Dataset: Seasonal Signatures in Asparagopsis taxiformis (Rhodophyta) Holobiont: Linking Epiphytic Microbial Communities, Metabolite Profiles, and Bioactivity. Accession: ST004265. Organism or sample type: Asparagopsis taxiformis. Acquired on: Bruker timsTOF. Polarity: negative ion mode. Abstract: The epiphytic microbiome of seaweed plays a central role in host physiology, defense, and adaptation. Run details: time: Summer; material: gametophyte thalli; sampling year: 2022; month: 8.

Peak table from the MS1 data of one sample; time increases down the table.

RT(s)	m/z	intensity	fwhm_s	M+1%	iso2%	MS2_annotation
392	443.1102	4.3e3	8	-	-
392	398.8101	4.3e3	6	-	-
394	185.1549	4.4e3	6	-	-
395	483.0603	7.5e3	6	-	-
395	481.0622	7.0e3	7	-	-
396	406.8601	4.9e3	10	-	-
396	390.7650	4.5e3	9	-	-
396	596.6538	4.3e3	7	-	-
397	286.7405	8.8e3	7	-	-
397	854.4425	6.2e3	7	-	-
397	852.4439	5.5e3	6	-	-
397	856.4394	4.7e3	5	-	-
397	284.7421	4.3e3	7	-	-
398	326.9244	5.5e3	16	-	-
399	445.1873	6.0e4	6	25	6
399	328.9224	1.1e4	16	13	55
399	265.1087	8.2e3	7	-	-
399	431.1713	5.6e3	6	-	-
399	145.0508	5.4e3	7	-	-
400	265.1485	1.4e4	6	-	-
402	238.7540	5.7e3	7	-	-
402	232.9475	5.5e3	7	-	-
402	240.7520	5.3e3	8	-	-
406	291.2004	7.4e3	10	-	-
408	297.1712	5.4e3	6	-	-
409	211.1343	9.0e4	6	13	-	C12H19O3-
409	167.1444	2.5e4	6	11	-
409	154.0638	1.5e4	6	-	-
411	200.9746	7.9e3	6	-	-
411	198.9769	7.6e3	6	-	-
412	594.9649	4.9e3	6	-	-
413	288.2266	5.6e3	41	-	-
414	311.1691	9.9e3	10	21	-
415	570.2098	6.1e3	6	-	-
416	287.2233	2.3e4	48	-	-
417	415.1151	5.5e3	6	-	-
417	309.1742	5.3e3	6	-	-
419	305.2158	5.0e3	11	-	-
423	344.8280	3.0e4	7	5	-
424	199.1706	1.5e4	7	16	-
